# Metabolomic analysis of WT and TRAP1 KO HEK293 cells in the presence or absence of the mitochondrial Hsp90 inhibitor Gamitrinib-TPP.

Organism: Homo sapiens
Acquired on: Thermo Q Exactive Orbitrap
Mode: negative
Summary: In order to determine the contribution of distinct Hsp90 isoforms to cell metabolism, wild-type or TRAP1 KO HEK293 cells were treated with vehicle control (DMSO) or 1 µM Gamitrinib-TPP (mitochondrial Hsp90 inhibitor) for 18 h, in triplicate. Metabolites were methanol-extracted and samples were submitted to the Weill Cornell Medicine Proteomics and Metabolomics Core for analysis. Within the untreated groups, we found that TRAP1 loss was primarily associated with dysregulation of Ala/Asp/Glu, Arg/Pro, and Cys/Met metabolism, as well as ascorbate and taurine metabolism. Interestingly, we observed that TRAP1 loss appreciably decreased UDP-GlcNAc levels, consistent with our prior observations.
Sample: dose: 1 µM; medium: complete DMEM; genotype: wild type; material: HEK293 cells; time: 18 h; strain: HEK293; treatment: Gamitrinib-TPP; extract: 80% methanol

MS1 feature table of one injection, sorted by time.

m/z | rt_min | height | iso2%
232.925 | 0.22 | 1.4e5 | -
146.036 | 0.22 | 2.5e4 | -
141.013 | 0.31 | 2.9e4 | -
155.010 | 0.33 | 4.5e4 | -
233.979 | 0.48 | 2.5e4 | -
127.999 | 0.53 | 3.6e4 | -
232.925 | 0.61 | 2.1e5 | -
91.030 | 0.61 | 9.0e4 | -
210.932 | 0.61 | 2.8e4 | -
147.031 | 0.64 | 3.3e4 | -
135.045 | 0.68 | 1.2e5 | -
155.010 | 0.68 | 4.1e4 | -
156.912 | 0.68 | 2.7e4 | -
141.012 | 0.77 | 3.1e4 | -
127.999 | 0.84 | 3.2e4 | -
232.925 | 0.86 | 2.0e5 | -
91.030 | 0.88 | 7.2e4 | -
155.010 | 0.88 | 3.5e4 | -
127.999 | 0.92 | 3.6e4 | -
141.023 | 1.01 | 3.3e4 | -
155.010 | 1.06 | 3.3e4 | -
149.061 | 1.17 | 2.9e4 | -
232.925 | 1.21 | 1.5e5 | -
91.030 | 1.21 | 8.8e4 | -
141.011 | 1.21 | 3.9e4 | -
79.030 | 1.23 | 3.2e4 | -
127.999 | 1.26 | 3.0e4 | -
141.012 | 1.32 | 4.5e4 | -
155.010 | 1.32 | 3.6e4 | -
127.999 | 1.48 | 2.8e4 | -
84.028 | 1.50 | 3.0e4 | -
147.031 | 1.66 | 4.9e4 | -
161.047 | 1.66 | 3.6e4 | -
160.027 | 1.66 | 2.6e4 | -
106.041 | 1.68 | 2.1e5 | -
91.030 | 1.68 | 9.6e4 | -
128.026 | 1.70 | 2.8e4 | -
155.010 | 1.74 | 3.9e4 | -
286.917 | 1.77 | 2.7e4 | -
232.925 | 1.90 | 2.0e5 | -
155.010 | 1.90 | 3.6e4 | -
133.052 | 1.92 | 6.3e4 | -
130.042 | 1.92 | 3.1e4 | -
149.060 | 1.96 | 2.6e4 | -
108.020 | 1.98 | 5.5e4 | -
695.322 | 1.98 | 4.0e4 | -
747.528 | 1.98 | 3.1e4 | -
239.141 | 1.98 | 2.6e4 | -
137.011 | 1.98 | 2.5e4 | -
400.307 | 2.00 | 1.1e5 | -
309.175 | 2.00 | 7.7e4 | -
445.354 | 2.00 | 6.7e4 | -
279.164 | 2.00 | 6.2e4 | -
104.333 | 2.00 | 4.8e4 | -
107.025 | 2.00 | 4.4e4 | -
627.527 | 2.00 | 4.0e4 | -
146.036 | 2.00 | 3.7e4 | -
353.201 | 2.00 | 3.3e4 | -
115.007 | 2.00 | 2.7e4 | -
375.276 | 2.02 | 2.1e5 | -
160.936 | 2.02 | 7.1e4 | -
844.625 | 2.02 | 5.8e4 | -
491.359 | 2.02 | 5.5e4 | -
840.594 | 2.02 | 4.9e4 | -
372.276 | 2.02 | 4.7e4 | -
141.023 | 2.02 | 4.5e4 | -
114.936 | 2.02 | 3.9e4 | -
367.213 | 2.02 | 3.1e4 | -
365.247 | 2.04 | 2.7e5 | 35
818.606 | 2.04 | 1.3e5 | -
816.591 | 2.04 | 1.0e5 | -
250.145 | 2.04 | 8.0e4 | -
165.041 | 2.04 | 7.5e4 | -
313.079 | 2.04 | 5.2e4 | -
311.296 | 2.04 | 4.6e4 | -
273.128 | 2.04 | 4.6e4 | -
790.575 | 2.06 | 1.4e5 | -
239.060 | 2.06 | 1.3e5 | -
449.174 | 2.06 | 9.2e4 | -
655.558 | 2.06 | 8.8e4 | -
445.200 | 2.06 | 7.7e4 | -
379.252 | 2.06 | 5.5e4 | -
544.267 | 2.06 | 5.0e4 | -
459.203 | 2.06 | 4.7e4 | -
866.611 | 2.06 | 4.1e4 | -
413.198 | 2.06 | 3.8e4 | -
93.021 | 2.06 | 3.0e4 | -
762.542 | 2.06 | 2.8e4 | -
112.015 | 2.09 | 2.6e5 | -
235.134 | 2.09 | 2.4e5 | -
135.043 | 2.09 | 7.5e4 | -
327.233 | 2.09 | 6.0e4 | -
463.328 | 2.09 | 4.0e4 | -
842.610 | 2.09 | 4.0e4 | -
211.134 | 2.09 | 3.5e4 | -
223.029 | 2.09 | 3.1e4 | -
144.020 | 2.09 | 2.8e4 | -
445.187 | 2.09 | 2.7e4 | -
451.171 | 2.09 | 2.7e4 | -
116.026 | 2.11 | 1.4e5 | -
269.249 | 2.11 | 7.9e4 | -
303.233 | 2.11 | 7.0e4 | -
885.570 | 2.11 | 5.3e4 | -
162.042 | 2.11 | 3.7e4 | -
124.015 | 2.11 | 3.5e4 | -
845.628 | 2.11 | 3.3e4 | -
315.254 | 2.11 | 2.8e4 | -
421.156 | 2.11 | 2.8e4 | -
295.155 | 2.11 | 2.7e4 | -
127.026 | 2.11 | 2.7e4 | -
150.042 | 2.11 | 2.6e4 | -
155.944 | 2.11 | 2.6e4 | -
279.233 | 2.13 | 1.2e5 | -
353.049 | 2.13 | 7.8e4 | -
351.221 | 2.13 | 6.9e4 | -
365.267 | 2.13 | 3.9e4 | -
788.559 | 2.13 | 3.6e4 | -
337.236 | 2.15 | 4.4e4 | -
267.233 | 2.15 | 4.1e4 | -
683.592 | 2.15 | 2.8e4 | -
253.218 | 2.17 | 3.0e5 | 15
297.244 | 2.17 | 1.2e5 | -
447.135 | 2.17 | 3.2e4 | -
164.047 | 2.17 | 3.2e4 | -
317.251 | 2.17 | 3.0e4 | -
241.218 | 2.19 | 1.3e5 | -
249.186 | 2.19 | 5.2e4 | -
761.595 | 2.19 | 3.3e4 | -
239.129 | 2.21 | 5.8e4 | -
269.212 | 2.23 | 1.4e5 | -
225.186 | 2.23 | 7.1e4 | -
299.259 | 2.23 | 5.1e4 | -
127.999 | 2.23 | 2.9e4 | -
280.958 | 2.23 | 2.8e4 | -
239.202 | 2.23 | 2.7e4 | -
277.181 | 2.25 | 1.1e5 | -
225.062 | 2.25 | 3.2e4 | -
223.171 | 2.25 | 2.6e4 | -
213.186 | 2.27 | 1.1e5 | -
173.025 | 2.27 | 3.7e4 | -
299.202 | 2.27 | 2.5e4 | -
258.154 | 2.29 | 3.5e4 | -
149.061 | 2.29 | 3.3e4 | -
293.176 | 2.32 | 1.3e5 | -
91.030 | 2.32 | 9.1e4 | -
277.166 | 2.32 | 6.6e4 | -
197.155 | 2.32 | 2.8e4 | -
229.145 | 2.34 | 1.6e5 | -
271.228 | 2.34 | 8.4e4 | -
193.091 | 2.34 | 5.6e4 | -
828.415 | 2.36 | 8.0e4 | -
888.455 | 2.36 | 4.3e4 | -
195.139 | 2.36 | 3.3e4 | -
185.155 | 2.38 | 1.6e5 | -
244.138 | 2.38 | 5.3e4 | -
199.077 | 2.40 | 6.0e4 | -
255.010 | 2.42 | 2.8e4 | -
367.065 | 2.44 | 1.5e5 | -
155.010 | 2.44 | 3.8e4 | -
130.041 | 2.44 | 3.1e4 | -
145.015 | 2.44 | 2.9e4 | -
84.028 | 2.44 | 2.7e4 | -
289.185 | 2.44 | 2.6e4 | -
91.030 | 2.47 | 7.7e4 | -
230.997 | 2.47 | 3.3e4 | -
162.983 | 2.47 | 3.0e4 | -
126.996 | 2.49 | 2.8e4 | -
135.045 | 2.51 | 1.2e5 | -
141.013 | 2.51 | 4.5e4 | -
169.124 | 2.55 | 4.3e4 | -
162.960 | 2.55 | 2.8e4 | -
249.032 | 2.60 | 3.7e4 | -
144.046 | 2.64 | 3.9e4 | -
270.117 | 2.68 | 6.8e4 | -
149.060 | 2.68 | 3.0e4 | -
155.108 | 2.71 | 4.7e4 | -
188.939 | 2.73 | 3.0e4 | -
135.045 | 2.75 | 1.0e5 | -
141.023 | 2.75 | 4.7e4 | -
277.018 | 2.75 | 4.2e4 | -
248.973 | 2.77 | 4.5e4 | -
201.113 | 2.77 | 4.2e4 | -
546.283 | 2.77 | 3.6e4 | -
149.061 | 2.77 | 2.6e4 | -
297.135 | 2.79 | 4.7e4 | -
357.156 | 2.79 | 3.4e4 | -
286.917 | 2.79 | 2.7e4 | -
153.019 | 2.79 | 2.6e4 | -
174.056 | 2.82 | 2.6e4 | -
498.290 | 2.84 | 7.0e4 | -
202.091 | 2.84 | 3.9e4 | -
111.031 | 2.86 | 6.9e4 | -
133.041 | 2.86 | 2.6e4 | -
155.010 | 2.90 | 3.8e4 | -
130.041 | 2.90 | 3.1e4 | -
239.033 | 2.93 | 1.2e5 | -
91.030 | 2.93 | 9.1e4 | -
145.016 | 2.93 | 2.8e4 | -
221.119 | 2.95 | 6.0e4 | -
351.034 | 2.99 | 8.1e4 | -
